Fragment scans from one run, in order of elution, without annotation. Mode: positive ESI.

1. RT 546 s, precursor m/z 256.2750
97.1176,809
109.0992,603
115.0276,692
121.0997,868
156.1792,662
175.1435,618
179.0982,647
183.9031,809
184.1326,618
185.0981,706
191.1858,765
192.0812,838
194.8968,603
195.1219,794
195.9067,853
203.1458,750
231.9306,603
237.1979,632
238.1521,662
238.2504,1000
239.1976,662
241.1470,647

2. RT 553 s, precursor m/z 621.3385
259.9167,42
303.6684,45
304.2617,44
433.2063,41
434.2613,57
435.2044,44
440.8863,39
447.2209,88
473.2407,39
489.2539,46
492.5632,42
506.2315,204
507.2719,73
517.2643,57
520.2411,41
533.2609,39
535.2682,1000
536.0288,45
536.2749,409
537.2784,127
553.2983,47
619.4411,72

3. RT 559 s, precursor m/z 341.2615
110.1033,981
116.0715,824
139.1426,745
156.1392,745
177.0682,902
198.1050,745
204.9565,765
214.1876,961
215.0040,941
219.0914,765
228.0366,922
251.2362,941
265.1920,726
272.1800,784
274.9386,765
275.2489,922
279.2284,765
296.1638,863
299.2584,784
303.1682,981
329.1383,784
339.3226,1000

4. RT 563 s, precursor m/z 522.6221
153.1594,349
184.8899,271
201.0915,277
220.9340,669
243.1198,247
265.1438,259
270.8129,247
306.2016,277
316.2008,265
332.3349,295
343.1247,295
343.3201,253
356.8938,271
388.8486,343
422.1166,319
460.2678,277
463.0817,380
479.2735,259
507.5027,289
511.8162,271
519.1049,289
520.5834,1000

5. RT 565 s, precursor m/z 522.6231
119.0843,363
184.9003,416
216.9434,398
220.2657,345
220.9308,354
270.3178,831
288.9189,610
320.8563,770
321.8600,575
330.9066,345
385.8852,354
388.8427,372
390.3001,381
397.2076,416
453.3347,584
477.4144,354
481.8387,354
489.2944,407
518.1663,372
519.2995,398
519.8575,389
520.5849,1000

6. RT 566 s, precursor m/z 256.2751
100.9058,596
110.0760,479
131.0034,468
135.1105,490
144.1498,479
149.1145,607
151.1140,490
152.1139,372
161.0238,405
165.1540,543
182.0987,521
188.9763,436
189.1679,543
192.1828,372
194.1967,405
197.0165,479
197.9143,436
217.8779,426
233.9013,1000
239.2554,479
241.0412,394

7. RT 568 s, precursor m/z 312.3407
94.0063,645
124.0809,581
172.0591,629
221.2233,597
228.1505,1000
242.2819,581
242.9267,710
244.1753,564
271.2810,645
278.2482,677
281.1040,726
286.1991,774
288.8619,806
292.9286,710
293.9139,629
295.1709,951
298.1946,774
309.1261,581
310.2947,710

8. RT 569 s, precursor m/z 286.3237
101.0059,542
141.1595,469
147.0873,427
156.1069,896
187.0852,417
199.0951,458
204.9764,458
205.7579,646
207.0991,479
218.0880,458
220.9321,812
223.2055,448
229.1620,510
243.8896,729
252.7875,573
262.0380,552
272.0716,479
284.2592,448
284.2958,1000
284.3287,479

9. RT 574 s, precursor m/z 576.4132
158.9642,217
210.1236,151
221.1529,170
226.9517,530
233.1129,187
288.9174,287
306.8986,270
370.8763,158
409.1729,156
430.9091,180
437.1750,187
442.8691,348
540.3359,236
565.3893,238
565.8898,158
566.3920,336
573.3267,185
573.3969,457
573.4420,275
573.9082,255
574.4078,1000
574.9092,316

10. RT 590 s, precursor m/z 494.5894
184.8828,344
184.9735,408
212.9923,368
226.9562,1000
242.2515,352
270.3117,368
273.9695,368
288.9245,496
296.0957,344
322.7928,432
329.1928,352
336.8016,352
365.7462,392
380.2214,496
406.0986,376
430.3550,472
439.4781,352
447.1637,368
471.7920,360
475.3120,408
492.3386,536
492.5549,760

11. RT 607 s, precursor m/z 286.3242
104.9810,44
109.9407,59
184.9059,41
188.1105,50
200.0035,70
201.1959,41
216.9142,51
220.9310,47
229.2136,44
241.1377,56
266.2836,77
284.2538,51
284.2943,1000

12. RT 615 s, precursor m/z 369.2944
164.9546,548
171.9678,671
184.8899,1000
185.8911,712
202.0347,521
215.1438,932
255.0548,630
259.1588,726
268.2535,562
279.7908,562
284.8174,548
285.1530,699
301.1696,630
318.3447,562
321.1670,589
324.3278,671
349.2300,617
360.0014,630
364.0800,534
367.1588,548
367.2668,548
367.3534,534

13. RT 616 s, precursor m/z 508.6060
217.7709,250
226.9496,1000
248.2452,198
256.2966,363
257.2988,203
262.9250,231
270.3260,208
284.1530,274
284.2935,231
284.7370,226
301.8738,208
304.8933,217
306.8935,439
308.8926,189
312.0593,217
374.1643,208
374.8884,255
378.3995,184
386.8046,208
453.8000,241
489.8169,193
506.5645,359

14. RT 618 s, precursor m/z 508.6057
158.9798,606
195.1301,424
226.9494,889
255.2842,444
256.3087,495
256.9692,525
257.2916,454
270.3131,1000
306.9007,616
336.9110,475
338.8574,454
365.1259,545
374.7997,434
410.4778,535
437.1986,545
441.3257,576
442.8474,495
444.8811,839
469.7886,747
470.8055,556
485.2611,616
489.8183,808

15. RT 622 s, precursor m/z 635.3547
158.9640,463
226.9523,854
362.9256,1000
363.9370,194
430.0499,194
430.9109,326
431.8957,202
432.9176,161
498.9089,241
533.2545,452
534.2589,188
550.2354,155
575.2949,516
593.2772,727
594.2001,155
594.2812,293
631.5443,194
632.4449,220
632.5386,205
633.4146,402
633.4724,279
633.6119,282

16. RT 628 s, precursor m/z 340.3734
142.1308,610
172.8776,598
219.8759,549
226.7732,439
268.2997,671
270.3117,525
273.1464,427
307.0517,622
326.0009,512
338.3455,1000

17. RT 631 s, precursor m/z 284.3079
94.0586,967
95.0825,770
107.0878,688
109.0991,1000
179.0075,623
183.0995,640
189.9026,656
191.9211,722
195.9651,656
202.1681,836
202.8960,688
204.0004,754
217.7444,606
217.9148,640
222.9025,787
242.1678,820
259.9097,656
261.9158,770
266.2867,967
268.3062,623
272.8340,656
282.2738,705

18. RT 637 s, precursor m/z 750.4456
209.1292,38
226.9527,94
242.9272,36
301.1685,30
333.2386,33
339.0112,30
363.1888,33
469.3899,32
523.3164,31
618.3831,29
638.7111,29
652.9186,30
693.3485,78
699.3287,29
707.3412,31
709.3800,1000
710.3834,445
711.2711,29
711.3775,485
712.3767,149
715.9957,31
747.6108,29

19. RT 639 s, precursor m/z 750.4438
158.9673,31
183.0024,32
208.0539,31
226.9479,100
252.2308,35
494.5424,33
531.1995,33
534.7421,37
632.4385,29
646.8852,31
655.3003,33
676.7443,34
693.3388,65
708.4526,33
709.3797,1000
709.4728,93
710.3823,422
711.3792,719
712.3838,262
713.3814,66
747.8615,40
748.8393,52

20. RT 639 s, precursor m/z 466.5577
135.0551,722
150.9699,833
155.1757,722
184.8908,685
214.2399,833
226.9482,1000
242.2837,852
248.9320,871
286.8126,667
333.8235,833
401.2953,685
416.2438,852
425.3565,871
441.4951,759
461.2537,759
464.4695,778

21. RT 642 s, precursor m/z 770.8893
158.9631,144
226.9494,1000
227.9522,76
242.9243,114
248.9294,85
290.2581,74
330.2590,76
339.1068,95
341.1807,76
362.9283,237
363.9367,81
377.1617,100
417.0164,76
422.8406,104
430.9126,201
498.9034,144
520.4206,80
536.9867,74
566.8959,332
568.7786,74
726.7087,91
768.6148,80

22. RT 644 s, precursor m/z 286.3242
115.9604,119
133.9752,185
135.0070,182
158.9619,208
175.8953,126
190.1363,195
216.9220,172
220.9409,136
222.8644,132
224.2034,132
226.9539,324
229.1326,136
241.2370,142
243.8904,136
263.8870,182
266.7378,162
271.9018,129
272.6966,149
284.1905,169
284.2957,1000
284.3271,199

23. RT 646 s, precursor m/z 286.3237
144.0926,200
146.1161,216
148.9324,281
179.0632,211
184.9052,238
198.1301,427
200.8823,243
216.9210,460
220.9335,200
222.8636,211
235.8903,276
245.8746,216
246.2294,216
247.1047,200
261.8898,211
264.8937,265
268.2929,227
282.8623,232
284.2941,1000

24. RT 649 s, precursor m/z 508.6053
193.1640,545
226.9496,610
254.2899,623
256.2838,597
268.2640,571
278.2589,662
284.3241,636
306.8898,987
308.8840,623
324.9131,623
335.7395,558
338.1983,675
437.9857,714
443.5263,558
447.0669,727
453.7916,1000
453.8424,571
489.8229,636
504.6011,636
505.2944,623
505.7568,558
506.5350,987

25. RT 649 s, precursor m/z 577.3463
135.8428,69
158.9648,69
226.9499,119
252.8871,81
334.3005,75
419.2629,75
433.1981,73
434.2159,105
461.2220,100
463.2868,72
491.2070,72
506.2265,139
507.2799,216
508.2752,84
508.5252,70
518.2433,70
535.2701,1000
536.2676,308
536.5920,103
537.2742,137
574.3629,77
575.4558,109

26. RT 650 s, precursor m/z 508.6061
140.8733,429
183.1502,726
202.1647,538
226.9513,1000
255.2930,407
257.2940,550
271.3132,429
297.9710,440
306.8895,901
308.8985,538
362.9224,429
439.1472,726
471.3830,407
479.7686,440
480.0214,440
490.5352,495
497.4226,407
505.3240,440
505.4225,429
505.5190,616
506.3715,429
506.5541,802

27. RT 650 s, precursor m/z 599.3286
158.9603,825
216.1402,247
226.9510,1000
227.9653,289
257.2525,253
311.2958,232
330.2506,247
346.7719,242
362.9224,397
372.1715,253
382.2059,242
425.8690,211
430.9125,330
503.7906,211
515.2421,242
524.8232,232
530.9875,268
539.2241,227
557.2477,768
558.2327,211
559.6572,232
566.8748,247

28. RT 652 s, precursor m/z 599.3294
71.9815,247
158.9655,610
226.9511,1000
227.9556,247
242.8497,273
267.7882,344
282.2705,286
283.0301,292
294.9419,565
296.9421,253
301.2240,325
305.1192,266
310.3073,318
341.3717,253
362.9281,494
369.2411,247
430.9205,253
492.5621,305
557.2521,779
596.5889,519
597.4127,266
597.6364,266

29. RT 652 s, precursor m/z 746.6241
678.6014,47
709.3795,1000
710.3823,302
711.3777,119

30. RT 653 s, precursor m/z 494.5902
158.9662,188
161.1051,130
200.9476,133
226.9113,154
226.9507,1000
226.9900,154
242.2848,201
249.1539,135
257.2726,138
266.0779,130
270.3149,292
311.8669,122
357.3000,128
371.1714,128
391.7684,125
424.2211,117
447.7702,216
453.8065,133
472.7867,120
489.8069,206
491.1102,133
492.5486,161

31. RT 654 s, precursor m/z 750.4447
693.3425,21
709.3801,1000
710.3821,486
711.3793,488
712.3794,183
713.3828,38

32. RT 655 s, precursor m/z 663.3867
129.9915,159
226.9488,288
252.8721,385
320.8530,150
340.2795,156
363.9318,168
374.2402,159
448.2446,153
498.9020,179
524.8209,247
535.2673,544
536.2750,253
537.2941,203
575.3030,394
576.3185,206
577.3090,1000
578.3210,414
579.3267,182
621.3091,168
622.3087,173
661.4355,229
661.4965,309

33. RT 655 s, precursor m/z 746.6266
226.9509,43
678.5992,28
709.3781,1000
710.3813,248
711.3794,103

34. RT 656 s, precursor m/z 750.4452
693.3453,43
709.3795,1000
710.3815,430
711.3778,436
712.3823,163
713.3820,38

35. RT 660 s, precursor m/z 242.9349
103.9573,93
106.9485,309
107.9653,622
129.9370,122
162.9888,180
164.9875,225
172.9865,287
174.9974,131
175.9614,155
175.9883,112
178.9881,338
180.9845,125
188.9810,132
199.1264,137
200.9772,132
201.9941,158
218.9919,134
219.0358,215
229.0309,285
238.0221,96
241.1345,174
241.1763,1000

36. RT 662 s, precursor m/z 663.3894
158.9597,442
209.1169,252
226.9489,1000
232.9130,243
243.9510,281
320.8604,262
326.8878,257
347.2126,281
362.9209,888
430.8446,257
430.9130,369
456.8391,350
510.5537,335
524.8198,306
535.2558,272
536.2742,379
537.0857,281
577.3186,388
578.3151,291
640.0071,281
661.4489,704
661.5396,883

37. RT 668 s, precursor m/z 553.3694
227.9496,30
254.2834,29
265.0236,37
278.2488,31
282.3181,35
309.1332,30
373.9562,31
420.9760,35
424.0689,33
441.2149,128
442.2213,44
487.0778,34
496.3104,32
497.2782,1000
498.2806,371
499.2826,115
500.2779,29
550.5651,34
550.6153,31
551.3482,37
551.6222,43
553.3752,44

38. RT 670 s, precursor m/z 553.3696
237.7716,46
275.1933,44
298.3434,46
362.2417,41
400.2364,40
417.0452,41
438.4652,42
441.2155,123
442.2331,60
489.4358,51
497.2769,1000
498.2825,325
499.2828,97
507.0143,49
509.5495,42
523.9184,42
539.2402,41
550.5281,85
550.6259,61
551.2677,46
551.3718,55
551.6384,72

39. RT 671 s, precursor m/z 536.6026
105.0236,281
121.1039,306
226.9482,275
238.2438,300
270.2033,344
270.3080,431
282.3069,344
284.2928,1000
285.2982,563
303.2927,281
318.7946,331
318.8209,306
364.7794,319
454.7919,281
492.5288,300
494.5599,288
520.5443,306
532.9163,306
533.2333,356
533.3160,300
533.8356,375
534.3323,331

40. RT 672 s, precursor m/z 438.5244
222.2252,512
224.9274,512
242.2480,475
243.2404,525
243.2869,537
253.8739,575
284.2895,525
288.7878,500
294.9045,550
331.2574,500
347.3138,587
353.2214,500
354.3483,500
369.0035,487
371.1624,1000
372.9597,562
407.2137,612
413.2079,487
426.3586,525
429.3722,500
435.2900,537
435.4437,550

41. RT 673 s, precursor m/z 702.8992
111.1122,80
158.9613,291
182.0612,78
189.0914,78
196.2073,80
226.9485,1000
227.9493,140
289.0876,80
305.0805,78
321.2529,90
345.1588,102
362.9236,204
363.9437,126
422.8521,78
430.9121,409
431.9198,104
437.3770,87
498.7960,76
498.9049,83
525.3851,76
566.8984,132
699.6621,102

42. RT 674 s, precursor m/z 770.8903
158.9614,167
226.9483,1000
250.1427,120
252.8730,99
282.2569,99
313.1780,103
351.2606,99
360.9450,99
362.9258,433
417.0239,139
420.0901,103
430.9150,298
431.9041,146
473.0638,116
498.8999,276
499.9092,96
554.7254,118
566.8909,240
634.7934,96
634.8728,182
751.5927,103
767.6846,137

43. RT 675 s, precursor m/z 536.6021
102.0950,270
126.9262,326
142.9324,258
226.2548,292
226.9454,343
228.9542,287
256.2745,500
284.2919,1000
285.3013,393
304.9799,264
312.2594,287
326.3350,399
336.8222,359
339.7297,298
412.8279,258
469.8081,270
471.8076,404
492.5632,314
508.3138,287
533.8314,270
534.4064,590
534.8620,376

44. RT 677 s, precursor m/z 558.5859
158.9619,279
190.9595,193
226.9477,1000
245.1497,158
247.1231,193
284.8336,158
286.2057,177
328.8403,200
352.8923,510
353.0826,166
354.8904,464
403.3106,204
419.9303,208
420.8793,177
425.9841,193
488.8651,174
494.2362,174
555.3275,162
555.3761,166
556.5415,249
556.5933,227
556.8528,181

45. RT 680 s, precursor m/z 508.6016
135.0529,453
158.0051,443
226.9486,1000
248.9354,443
256.2617,670
256.2961,660
282.2629,490
284.2944,472
294.9355,736
302.1814,415
316.0093,453
354.8170,434
372.9753,462
430.9100,415
437.2359,453
441.1525,425
453.8124,415
454.8475,481
484.9715,453
505.4102,698
506.2647,434
506.5462,537

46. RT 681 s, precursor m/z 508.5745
158.9610,22
182.1617,27
226.9530,35
242.9252,22
243.2728,22
256.2635,30
256.2952,41
281.9876,23
284.2975,39
285.3018,23
390.7659,22
409.1905,22
441.2968,20
469.3593,36
474.2992,23
492.5201,32
504.4512,36
505.2249,21
505.5048,22
506.3398,22
506.5359,65
508.5770,1000

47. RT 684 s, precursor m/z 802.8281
145.0963,100
158.9683,144
164.9174,116
226.9502,1000
227.9507,95
277.1788,104
297.1288,125
362.9250,174
366.8907,120
435.2927,164
486.3602,116
488.3198,141
498.9099,160
566.8931,137
656.8081,104
665.4619,111
681.8060,137
735.5432,95
781.0057,104
798.7006,97
799.0806,95
799.6979,102

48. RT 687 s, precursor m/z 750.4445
73.8851,35
126.0644,45
158.9606,51
226.9515,81
251.0911,33
301.1858,39
362.9245,48
393.0256,36
425.1598,37
566.9047,50
653.3109,35
693.3480,98
709.3801,1000
710.3826,473
711.3805,585
712.3827,164
713.3987,137
746.8422,93
747.5696,53
747.8584,62
748.5736,79
748.6296,50

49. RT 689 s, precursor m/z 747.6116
156.9807,52
200.9442,49
226.9490,106
232.9064,67
322.8492,44
324.1594,46
330.0339,48
362.9311,67
494.5599,48
499.4181,44
655.2131,50
678.6081,53
693.3452,77
709.3775,1000
709.4777,67
710.3854,437
711.3789,219
712.3804,55
744.6453,55
744.8307,100
745.4059,48
745.7272,47

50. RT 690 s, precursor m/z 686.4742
135.0943,329
146.1136,329
149.1096,310
158.9603,418
181.0983,285
226.9490,1000
231.9846,361
243.9423,329
244.9225,298
245.0689,298
286.9270,336
294.9365,336
362.9200,684
363.9359,304
416.2436,317
498.8936,557
618.4366,412
622.4771,380
650.4027,323
683.6403,304
683.6949,355
683.9651,323

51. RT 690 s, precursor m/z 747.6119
106.9558,54
158.9620,48
200.9464,69
226.9519,113
242.9423,49
300.8885,45
306.1416,46
397.1830,56
430.9099,66
447.9164,48
476.3183,54
631.4374,55
663.4567,52
693.3569,60
707.8114,52
709.3779,1000
710.3775,365
711.3809,213
712.3856,56
743.6194,50
744.8223,58
745.5675,103

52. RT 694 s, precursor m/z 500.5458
90.9860,131
158.9628,313
159.9626,91
174.1045,83
184.8835,160
185.8949,75
226.9507,1000
227.9524,71
228.9574,87
230.9191,85
252.8778,73
256.2678,120
294.9376,191
320.8645,87
351.1936,81
353.9105,77
362.9289,272
362.9736,104
365.2248,85
430.9105,91
457.3470,75
497.8192,73

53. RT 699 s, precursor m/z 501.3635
90.9767,121
91.9761,84
158.9628,318
183.0648,90
226.9510,1000
227.9627,107
237.1796,82
278.1396,82
294.8745,119
294.9304,90
295.9486,162
301.2174,78
307.2997,80
308.7843,80
362.9258,170
362.9656,78
363.9255,125
388.8549,102
402.3654,86
406.4680,82
430.9129,80
499.3633,115

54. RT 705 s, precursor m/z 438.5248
112.0332,750
137.0561,692
163.1853,808
188.1645,712
214.2488,865
226.9495,846
278.1751,808
287.1629,942
301.1646,884
326.6689,827
369.1866,1000
408.0974,788
435.2688,808
436.8564,731

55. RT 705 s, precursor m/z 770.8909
158.9630,163
226.9494,1000
270.3209,98
294.8735,92
294.9384,94
360.9499,129
362.9269,500
365.8747,91
366.9033,89
380.1467,78
404.8391,89
430.4695,89
430.9104,154
442.2937,87
498.5511,114
498.9012,600
499.8969,118
529.1870,94
566.8864,201
634.8646,198
640.8644,80
702.8675,143

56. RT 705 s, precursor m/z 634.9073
158.9634,668
194.1245,116
226.9485,904
227.9502,92
294.9431,114
353.3184,122
362.8468,98
362.9238,1000
364.9197,126
383.2653,98
393.2064,84
430.9180,401
434.9533,88
483.5428,88
498.8985,189
503.9339,94
558.2552,86
574.5472,114
631.0970,84
631.4367,167
632.5488,90
632.6680,90

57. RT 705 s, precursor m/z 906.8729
88.8663,91
158.9631,170
185.1354,101
226.9489,1000
227.9491,146
239.2276,91
294.9357,156
313.2057,93
362.9249,138
430.9122,136
487.3711,97
498.8972,117
537.2275,126
547.2775,99
566.8857,202
567.8802,97
582.2270,97
634.8745,255
672.8091,99
702.8682,134
770.8557,245
826.7492,107

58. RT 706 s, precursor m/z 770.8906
158.9648,281
219.9442,144
226.9498,1000
227.9486,132
294.8747,92
294.9317,90
319.2664,98
362.9254,302
430.9134,345
495.3984,88
497.7935,98
498.8989,659
499.8872,106
500.9048,88
531.5314,88
566.8844,305
599.3835,94
634.8781,232
702.8652,122
758.5457,102
767.6234,90
767.7277,100

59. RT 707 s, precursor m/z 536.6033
142.9342,362
158.9676,340
200.9534,326
226.2554,348
226.9535,312
228.2386,355
252.2663,291
263.1353,333
265.9548,298
284.2938,1000
287.1034,348
325.3012,319
362.3215,319
374.9198,326
447.2274,362
492.5440,376
498.4065,440
504.4946,319
533.3318,383
533.8426,291
534.2697,326
534.5486,660

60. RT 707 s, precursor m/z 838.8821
158.9609,137
176.2145,76
226.9479,1000
227.9545,85
294.9341,86
301.1688,88
362.9254,189
363.9376,75
430.9118,521
431.9265,95
498.8999,108
499.8954,67
566.8922,440
567.9011,74
568.9139,85
583.3480,70
634.8773,186
702.8607,436
703.8713,127
704.6446,128
770.8464,261
836.7079,78

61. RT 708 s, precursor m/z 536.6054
95.8546,519
126.9936,658
133.1033,582
226.9540,570
256.2657,557
262.8508,570
267.9055,570
267.9837,506
284.2968,861
284.3275,582
288.9574,684
307.7881,595
362.9236,721
433.1893,557
447.2156,633
489.8026,570
493.4372,570
494.5475,595
533.3487,1000
533.3906,633
533.4595,544
534.4621,797

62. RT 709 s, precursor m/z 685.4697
136.1073,231
158.9610,374
175.0459,262
226.9487,1000
259.9866,226
273.1429,236
312.3157,226
342.0190,221
344.1757,231
362.9286,354
363.2228,267
371.1632,226
375.2042,241
434.8918,221
488.8362,231
548.9047,226
552.3234,231
559.6161,262
617.4280,277
681.4542,395
682.6764,298
683.5828,462

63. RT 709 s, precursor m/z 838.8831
158.9634,146
178.1404,77
187.9847,81
226.9512,1000
227.9543,74
244.9944,77
291.1333,80
294.9370,69
296.9282,72
362.7943,88
362.9243,217
430.7882,71
430.9115,243
471.2890,71
550.2811,71
566.8914,238
636.8834,72
702.8618,359
704.8743,71
740.7303,69
750.9927,77
835.6550,124

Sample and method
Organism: Cyanobacteria
Instrument: maXis
Preparation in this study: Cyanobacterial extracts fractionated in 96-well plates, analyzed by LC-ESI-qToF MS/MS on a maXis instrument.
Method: LC-ESI-qToF MS/MS, maXis
Study: Cyanobacteria
Accession: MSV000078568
